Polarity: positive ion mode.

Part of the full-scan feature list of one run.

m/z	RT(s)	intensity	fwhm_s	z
436.255	801	1.4e1	5	-
290.609	802	3.1e1	24	2
965.543	802	2.5e1	5	-
142.992	802	1.9e1	4	-
492.279	802	1.4e1	6	-
156.996	802	6.2e0	5	-
313.898	802	1.0e1	4	-
115.967	803	2.5e1	7	-
511.232	803	1.2e1	4	-
241.883	803	2.5e1	6	-
271.095	803	1.8e1	3	-
263.242	804	2.0e1	4	-
570.459	804	1.0e1	4	-
506.262	804	1.9e1	5	-
966.567	804	1.3e1	3	-
100.958	804	7.7e0	4	-
487.361	805	2.4e1	14	1
418.253	805	2.4e1	9	-
473.286	805	2.0e1	4	-
270.100	805	3.3e1	5	-
149.024	805	1.1e1	4	-
291.113	805	9.1e0	4	-
111.520	806	4.5e1	45	-
449.280	806	7.1e0	5	-
140.996	806	3.5e1	10	-
112.523	806	3.1e1	3	-
443.338	807	2.3e1	5	-
484.281	807	2.3e1	5	-
128.951	807	1.3e1	7	-
457.233	807	1.6e1	11	-
511.220	808	9.1e0	5	-
491.289	809	2.3e1	5	-
154.972	809	1.9e1	9	-
270.094	810	3.3e1	6	2
243.887	810	2.6e1	8	-
509.290	810	1.8e1	3	-
493.168	810	1.5e1	4	-
579.201	810	8.1e0	5	-
271.096	810	1.7e1	4	-
336.334	810	1.4e1	6	-
492.176	810	1.1e1	5	-
746.564	811	7.1e0	4	-
338.285	811	2.7e1	5	-
538.192	811	8.2e0	7	-
138.973	812	9.1e0	3	-
112.518	812	3.6e1	16	-
263.243	812	2.5e1	5	-
101.504	812	1.7e1	2	-
541.177	813	2.6e1	5	-
165.992	813	2.0e1	4	-
158.966	813	2.6e1	7	-
101.509	813	1.3e1	7	-
443.335	814	2.2e1	9	-
291.607	814	1.2e1	5	-
488.383	814	7.9e0	5	-
115.967	814	2.8e1	16	-
102.129	814	9.1e0	7	-
965.565	815	1.2e1	7	-
534.293	815	2.3e1	8	-
491.276	816	2.4e1	3	-
917.520	816	1.4e1	3	-
526.419	816	8.3e0	5	-
141.984	816	2.6e1	5	-
506.256	816	1.8e1	9	-
186.979	817	2.9e1	3	-
263.237	817	2.9e1	13	-
473.257	817	2.2e1	8	-
421.354	817	1.4e1	4	-
155.010	817	7.4e0	4	-
137.963	817	7.1e0	4	-
178.997	818	1.0e1	4	-
291.612	818	1.4e1	4	-
101.011	818	1.4e1	5	-
284.918	818	1.4e1	4	-
418.253	819	2.4e1	5	-
271.099	819	1.6e1	3	-
614.484	819	9.1e0	4	-
300.977	819	8.1e0	7	-
338.281	820	2.0e1	5	-
138.979	820	1.3e1	4	-
483.276	821	5.2e1	8	-
541.177	821	3.0e1	4	-
290.611	821	2.8e1	3	-
113.963	821	1.9e1	10	-
336.328	821	5.4e1	5	-
483.266	821	5.2e1	11	-
466.261	821	3.8e1	7	-
270.098	821	3.5e1	3	-
144.985	822	1.2e1	3	-
302.985	822	3.5e1	6	-
101.507	822	1.2e1	5	-
482.407	822	1.1e1	3	-
505.258	823	5.1e1	10	-
302.979	823	2.3e1	4	-
145.955	823	2.0e1	6	-
790.574	823	1.2e1	6	-
965.523	823	1.2e1	5	-
114.018	823	7.1e0	3	-
137.967	823	1.1e1	4	-
263.241	824	2.8e1	7	-
540.198	824	1.5e1	4	-
125.966	826	1.0e1	3	-
509.285	826	1.1e1	3	-
154.968	826	1.1e1	4	-
186.977	827	3.8e1	6	-
707.509	827	7.1e0	3	-
145.958	827	2.5e1	7	-
158.964	827	2.1e1	7	-
142.985	827	1.7e1	6	-
438.385	828	1.9e1	9	-
102.127	828	7.1e0	3	-
524.375	828	2.7e1	3	-
263.235	828	2.7e1	6	-
113.515	828	7.1e0	5	-
115.967	829	2.6e1	5	-
160.981	829	7.1e0	4	-
114.015	829	1.3e1	5	-
313.273	829	7.1e0	6	-
140.996	830	4.4e1	23	-
113.964	830	1.8e1	8	-
570.438	830	1.0e1	3	-
178.998	830	8.1e0	4	-
284.913	831	2.1e1	9	-
408.361	831	2.0e1	7	-
658.498	831	1.3e1	6	-
101.511	831	1.1e1	12	-
141.977	832	4.7e1	8	-
117.962	832	1.3e1	14	-
491.160	833	1.3e1	7	-
159.968	833	7.6e0	4	-
256.920	833	1.1e1	6	-
145.954	834	2.6e1	11	-
355.286	834	7.7e0	6	-
114.016	834	1.0e1	10	-
110.018	835	2.5e1	14	-
457.222	835	1.0e1	6	-
128.953	835	7.4e0	5	-
140.962	836	9.3e0	6	-
363.316	836	7.7e0	5	-
223.991	837	3.0e1	3	-
245.889	837	1.5e1	4	-
186.981	837	3.3e1	2	-
243.885	838	4.8e1	12	-
399.297	838	9.1e0	4	-
619.429	838	9.1e0	6	-
143.961	838	5.9e1	42	-
417.243	838	3.9e1	6	-
284.917	839	2.6e1	4	-
102.131	839	1.5e1	2	-
256.917	839	1.3e1	6	-
702.532	839	1.2e1	5	-
531.408	839	7.1e0	5	-
115.964	840	2.1e1	5	-
165.983	840	1.4e1	4	-
114.021	840	1.1e1	4	-
575.424	840	1.0e1	3	-
487.108	840	3.0e1	5	-
509.191	840	2.4e1	4	-
100.963	840	7.0e0	4	-
263.244	841	1.9e1	5	-
101.507	841	1.4e1	10	-
497.181	841	1.2e1	4	-
542.196	841	8.1e0	4	-
446.118	841	5.2e1	10	-
371.100	841	4.9e1	4	-
508.183	841	4.3e1	3	-
112.519	841	2.7e1	5	-
495.176	841	2.7e1	6	-
158.965	841	1.8e1	5	-
448.123	841	1.4e1	4	-
373.108	841	1.3e1	5	-
378.352	841	1.1e1	4	-
297.086	842	4.5e1	8	-
463.131	842	3.9e1	10	-
223.066	842	3.1e1	3	-
270.600	842	1.8e1	6	-
100.009	842	1.6e1	6	-
313.903	842	9.1e0	7	-
110.018	843	2.0e1	8	-
570.457	843	1.7e1	4	-
244.889	843	9.1e0	4	-
483.275	844	4.7e1	8	-
537.196	844	2.4e1	4	-
291.609	844	1.4e1	4	-
165.990	844	1.5e1	6	-
417.249	845	2.4e1	2	-
452.398	845	1.8e1	3	-
312.262	845	2.8e1	6	-
509.184	845	1.9e1	4	-
464.131	845	1.9e1	4	-
543.187	845	1.1e1	3	-
280.236	846	4.7e1	8	-
965.535	846	2.3e1	6	-
101.510	846	1.3e1	7	-
302.976	846	1.8e1	7	-
502.215	846	1.0e1	5	-
261.222	847	1.8e1	3	-
511.729	847	1.0e1	6	-
540.204	848	3.5e1	3	-
140.998	848	3.1e1	3	-
114.013	848	1.4e1	2	-
487.356	848	1.2e1	4	-
987.539	848	8.1e0	5	-
182.964	848	3.4e1	5	-
141.983	848	3.2e1	7	-
578.194	848	2.5e1	7	-
817.413	848	6.4e0	4	-
540.184	849	4.1e1	8	-
186.979	849	2.8e1	5	-
685.122	849	2.4e1	6	-
271.097	850	5.1e1	9	-
269.083	850	1.3e1	5	-
947.523	850	1.0e1	5	-
352.324	850	3.2e1	4	-
599.399	850	9.7e0	3	-
109.100	850	8.1e0	4	-
243.888	851	3.9e1	5	-
467.269	851	3.4e1	3	-
790.567	851	1.0e1	6	-
491.184	851	1.0e1	4	-
271.093	851	5.6e1	17	-
112.517	851	3.9e1	28	-
101.071	851	2.6e1	19	-
144.983	851	1.1e1	5	-
547.185	851	7.1e0	4	-
337.270	852	3.1e1	10	-
967.530	852	1.1e1	2	-
154.965	852	1.0e1	7	-
417.236	852	3.1e1	5	-
614.482	852	1.7e1	4	-
313.906	852	1.1e1	6	-
483.270	853	5.6e1	4	1
639.141	853	2.0e1	5	-
165.987	853	1.4e1	4	-
114.018	853	8.8e0	5	-
141.974	853	3.8e1	4	-
711.463	853	3.5e1	6	1
482.409	853	2.0e1	3	-
497.318	853	1.3e1	4	-
137.963	853	1.1e1	5	-
528.318	853	9.1e0	5	-
619.436	853	8.1e0	6	-
182.961	854	2.8e1	6	-
101.506	854	1.3e1	10	-
113.964	854	1.2e1	13	-
531.399	854	6.1e1	10	1
536.188	854	2.2e1	5	-
117.961	854	9.1e0	3	-
540.194	855	3.3e1	7	-
186.983	855	3.1e1	6	-
112.089	855	8.7e0	4	-
633.418	855	3.3e1	3	-
263.237	855	2.3e1	3	-
452.399	855	1.4e1	5	-
711.476	856	2.5e1	4	-
599.402	856	2.3e1	4	-
511.228	856	1.6e1	6	-
734.449	856	1.5e1	6	-
112.519	856	3.4e1	7	-
542.194	856	2.5e1	8	-
145.958	856	2.5e1	15	-
433.227	856	1.0e1	3	-
550.415	856	9.1e0	3	-
117.964	857	9.1e0	8	-
715.192	857	9.1e0	5	-
486.283	857	9.1e0	2	-
140.995	857	3.9e1	12	-
578.547	857	1.0e1	5	-
483.280	858	4.5e1	4	-
284.914	858	2.1e1	7	-
1023.466	858	1.8e1	5	-
243.886	858	4.5e1	5	-
633.396	858	2.0e1	4	-
269.097	858	1.2e1	4	-
467.273	859	5.7e1	9	-
141.984	859	4.1e1	6	-
113.015	859	3.6e1	15	-
506.253	859	2.7e1	12	-
540.691	859	1.1e1	6	-
188.980	859	1.0e1	4	-
165.999	859	9.1e0	5	-
503.224	859	7.1e0	4	-
313.905	860	1.2e1	6	-
312.263	860	2.3e1	4	-
101.073	860	2.3e1	6	-
685.119	861	1.7e1	4	-
144.983	861	1.2e1	4	-
579.190	861	1.1e1	5	-
507.271	861	3.3e1	3	-
466.429	861	1.4e1	6	-
101.510	861	1.3e1	20	-
483.273	862	4.1e1	27	-
314.279	862	3.6e1	4	-
186.979	862	3.3e1	3	-
115.967	862	2.4e1	16	-
145.957	862	2.0e1	6	-
101.013	862	1.2e1	6	-
491.172	862	9.1e0	7	-
608.613	862	8.1e0	8	-
687.116	863	2.0e1	3	-
140.998	864	3.1e1	3	-
578.195	864	2.4e1	6	-
286.906	864	1.1e1	5	-
138.984	864	1.1e1	3	-
154.965	864	8.1e0	7	-
314.284	865	3.7e1	6	-
112.518	865	3.7e1	4	-
302.985	865	3.7e1	5	-
271.097	865	3.6e1	24	-
245.883	865	2.8e1	17	-
965.534	865	2.0e1	3	-
641.131	865	1.4e1	4	-
511.237	865	9.1e0	5	-
467.274	866	5.1e1	4	1
542.197	866	2.5e1	7	-
270.595	866	2.0e1	11	-
526.421	866	1.4e1	4	-
512.243	866	1.0e1	6	-
102.129	866	8.1e0	5	-
250.873	866	7.1e0	3	-
746.601	866	7.1e0	5	-
243.886	866	4.7e1	6	-
337.276	866	2.2e1	10	-
290.614	867	2.5e1	12	-
117.959	867	1.3e1	6	-
580.213	867	1.3e1	5	-
478.428	867	7.1e0	3	-
101.506	868	1.4e1	5	-
182.967	868	3.9e1	8	-
511.219	868	1.2e1	5	-
969.554	868	8.1e0	4	-
538.188	868	7.1e0	4	-
484.268	869	1.1e1	4	-
149.023	869	1.0e1	4	-
182.190	869	8.1e0	5	-
540.200	870	3.3e1	11	-
468.288	870	1.4e1	6	-
102.126	870	1.3e1	9	-
314.278	870	3.5e1	9	-
144.982	870	1.8e1	6	-
967.521	870	1.4e1	5	-
101.962	870	8.8e0	5	-
536.180	871	1.4e1	5	-
512.235	871	1.0e1	4	-
658.505	871	8.1e0	4	-
604.574	871	8.1e0	8	-
137.967	871	7.1e0	3	-
145.961	871	2.8e1	12	-
508.271	872	1.7e1	5	-
450.274	872	1.4e1	3	-
633.448	872	1.0e1	3	-
154.963	872	9.1e0	9	-
580.592	872	8.1e0	5	-
422.385	872	9.9e0	4	-
620.621	872	9.2e0	5	-
156.984	872	9.1e0	4	-
968.583	872	8.1e0	4	-
483.284	873	2.5e1	5	-
545.195	873	9.1e0	4	-
530.480	873	7.1e0	5	-
186.981	873	3.4e1	6	-
145.954	873	2.5e1	7	-
687.128	873	1.8e1	6	-
140.997	874	4.1e1	15	-
223.991	874	2.8e1	4	-
639.142	874	2.1e1	4	-
242.900	874	6.1e0	4	-
449.266	874	4.1e1	5	-
418.238	874	8.1e0	5	-
182.194	874	7.1e0	5	-
302.982	875	3.2e1	16	-
685.140	875	1.4e1	4	-
138.980	875	1.3e1	7	-
467.269	875	4.8e1	11	-
507.274	875	3.6e1	6	-
576.338	875	1.5e1	5	-
284.914	876	2.7e1	3	-
145.958	876	2.6e1	6	-
618.608	876	7.1e0	3	-
467.278	876	4.7e1	5	-
101.012	876	1.2e1	5	-
182.962	877	3.7e1	12	-
312.263	877	2.0e1	3	-
110.019	877	1.9e1	16	-
1023.485	877	9.1e0	4	-
562.515	877	8.1e0	4	-
453.782	877	6.3e0	6	-
100.013	878	1.9e1	14	-
244.884	878	1.4e1	4	-
592.579	878	1.3e1	5	-
484.498	878	7.1e0	4	-
142.993	878	2.4e1	5	-
338.355	878	1.2e1	5	-
165.987	878	1.0e1	4	-
654.326	879	5.4e1	7	1
659.293	879	4.6e1	6	-
368.633	879	1.7e1	4	-
337.267	879	1.4e1	6	-
291.110	879	8.1e0	6	-
725.389	879	7.5e0	4	-
